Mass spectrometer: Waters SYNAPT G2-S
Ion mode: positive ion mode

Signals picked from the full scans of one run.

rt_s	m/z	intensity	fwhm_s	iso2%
4	136.063	3.2e2	3	-
6	157.042	2.1e2	2	-
6	365.099	2.1e2	4	-
7	429.039	1.2e2	3	-
8	197.127	1.5e2	4	-
8	195.119	1.3e2	2	-
9	183.112	2.8e2	3	-
9	365.105	1.5e2	2	-
10	149.023	2.9e2	10	-
10	429.236	1.1e2	2	-
10	503.679	8.0e1	2	-
10	181.106	6.5e1	2	-
11	167.034	1.3e2	2	-
11	790.097	1.3e2	2	-
12	365.102	1.0e2	3	-
12	101.008	6.9e1	2	-
12	144.927	6.6e1	1	-
12	450.016	1.4e2	3	-
12	413.266	1.2e2	5	-
13	157.043	2.6e2	4	-
13	182.191	1.8e2	4	-
13	161.096	1.7e2	5	-
13	132.102	8.0e1	5	-
13	187.127	2.3e2	2	-
13	195.119	1.7e2	2	-
13	97.076	1.0e2	4	-
13	768.120	2.8e2	3	-
13	177.127	1.4e2	4	-
13	210.112	8.2e1	6	-
15	384.564	2.6e2	7	-
15	159.059	1.5e2	4	-
15	199.179	1.5e2	4	-
16	170.130	1.9e2	2	-
16	429.036	9.5e1	3	-
16	157.040	1.5e2	5	-
16	163.039	1.2e2	3	-
16	140.001	8.5e1	2	-
16	281.102	1.2e2	3	-
17	139.050	2.4e2	2	-
17	768.108	2.4e2	2	-
17	187.125	1.4e2	7	-
18	82.998	2.2e2	3	-
18	365.101	1.3e2	6	-
19	111.092	2.2e2	5	-
19	124.024	3.2e2	4	-
19	507.996	1.0e2	5	-
20	384.563	1.9e2	4	-
21	429.038	1.4e2	3	-
21	128.951	1.8e2	2	-
22	182.190	1.4e2	4	-
22	183.113	2.6e2	2	-
22	122.059	1.4e2	2	-
23	281.099	1.4e2	4	-
23	199.180	1.2e2	4	-
23	132.101	1.0e2	4	-
23	114.066	5.8e1	2	-
23	161.095	1.6e2	3	-
23	105.034	6.7e1	2	-
23	222.112	8.4e1	5	-
23	197.128	2.1e2	3	-
24	170.100	9.3e1	1	-
25	163.039	6.6e1	3	-
25	157.042	1.8e2	2	-
25	384.562	1.7e2	2	-
25	171.150	3.0e2	4	-
25	177.124	6.1e1	3	-
25	84.995	9.2e1	3	-
26	136.063	2.9e2	1	-
26	194.121	2.1e2	4	-
26	136.930	8.6e1	3	-
26	365.103	1.6e2	1	-
26	219.054	1.2e2	3	-
26	159.058	6.7e1	3	-
28	768.123	2.8e2	3	-
29	133.063	6.1e1	4	-
29	140.003	2.3e2	4	-
29	164.930	1.1e2	2	-
29	126.078	1.1e2	2	-
30	149.023	2.6e2	2	-
30	177.127	1.1e2	3	-
30	125.025	9.0e1	3	-
31	281.099	1.7e2	4	-
31	182.189	1.3e2	4	-
31	124.025	3.6e2	9	-
31	195.119	1.3e2	2	-
31	178.122	7.5e1	2	-
32	183.113	2.9e2	6	-
32	384.563	2.6e2	4	-
32	768.112	1.7e2	3	-
32	158.013	4.5e1	3	-
32	140.089	4.9e1	2	-
33	126.023	1.4e2	4	-
33	164.128	8.6e1	4	-
33	413.264	1.8e2	1	-
33	199.178	1.4e2	7	-
33	170.128	1.2e2	4	-
34	149.023	2.9e2	2	-
34	136.931	1.3e2	2	-
34	128.081	1.3e2	3	-
34	171.149	2.5e2	4	-
34	170.095	1.5e2	2	-
34	161.095	2.4e2	2	-
34	768.102	1.3e2	2	-
35	768.126	1.8e2	3	-
35	110.072	6.4e1	3	-
35	150.112	3.3e2	2	-
35	140.002	1.7e2	4	-
36	429.038	1.3e2	8	-
37	200.143	1.1e2	2	-
37	247.163	5.3e1	1	-
37	144.928	6.8e1	3	-
38	136.062	3.7e2	6	-
38	82.998	2.5e2	2	-
38	768.108	1.3e2	1	-
38	139.049	1.1e2	5	-
39	164.129	1.2e2	3	-
39	163.038	1.0e2	2	-
40	156.076	1.7e2	3	-
40	219.055	9.3e1	3	-
40	152.056	6.8e1	6	-
40	128.954	2.4e2	3	-
40	177.127	1.7e2	1	-
41	126.021	1.0e2	5	-
41	197.126	1.7e2	4	-
41	159.116	9.7e1	2	-
42	180.106	8.1e1	2	-
42	124.024	3.0e2	4	-
42	136.059	2.0e2	3	-
42	768.118	1.4e2	6	-
42	170.128	7.2e1	2	-
43	301.074	1.2e2	4	-
43	125.026	1.2e2	4	-
43	199.180	1.4e2	4	-
43	105.034	1.0e2	2	-
44	163.037	8.7e1	2	-
44	157.042	2.4e2	4	-
45	111.090	1.3e2	1	-
45	124.025	2.6e2	2	-
45	170.097	1.6e2	2	-
45	175.052	1.5e2	2	-
46	101.007	1.9e2	1	-
46	281.098	1.4e2	2	-
46	183.113	2.8e2	2	-
46	161.095	1.5e2	5	-
47	150.111	2.1e2	6	-
47	128.953	2.1e2	5	-
47	164.930	9.5e1	3	-
47	139.050	7.7e1	2	-
47	157.044	1.4e2	4	-
49	132.101	1.0e2	4	-
49	281.094	9.1e1	4	-
49	181.107	8.2e1	3	-
49	281.101	1.4e2	1	-
49	84.995	1.2e2	4	-
49	199.179	1.7e2	2	-
50	125.026	2.0e2	2	-
50	135.044	5.7e1	1	-
50	128.953	1.9e2	3	-
50	768.112	1.5e2	1	-
50	191.141	5.4e1	5	-
51	219.057	1.8e2	3	-
51	182.189	1.1e2	3	-
51	187.125	1.3e2	4	-
51	170.128	1.1e2	4	-
51	222.111	9.0e1	3	-
51	180.104	8.8e1	4	-
53	428.031	2.7e2	5	-
53	177.127	1.7e2	2	-
53	122.059	1.6e2	2	-
53	170.095	1.2e2	4	-
53	136.062	3.5e2	7	-
53	384.560	1.8e2	4	-
53	759.222	1.5e2	4	-
53	183.112	2.2e2	9	-
53	142.035	4.6e1	2	-
54	157.040	1.9e2	4	-
54	149.023	1.7e2	2	-
54	197.126	1.1e2	7	-
54	139.050	7.8e1	3	-
54	171.148	2.0e2	1	-
55	101.009	1.7e2	2	-
55	240.988	7.6e1	2	-
55	145.097	9.8e1	3	-
55	125.025	5.2e1	3	-
56	136.931	1.4e2	4	-
56	152.059	1.4e2	2	-
56	163.038	7.1e1	4	-
56	110.072	1.2e2	1	-
57	197.129	2.0e2	4	-
57	175.054	1.3e2	14	-
57	171.149	2.0e2	4	-
57	126.021	7.0e1	2	-
57	837.044	1.6e2	11	-
57	128.954	1.5e2	1	-
57	158.011	1.2e2	1	-
57	199.179	1.5e2	3	-
58	256.962	1.5e2	2	-
58	769.118	1.2e2	12	-
58	192.159	7.2e1	2	-
58	157.042	3.0e2	1	-
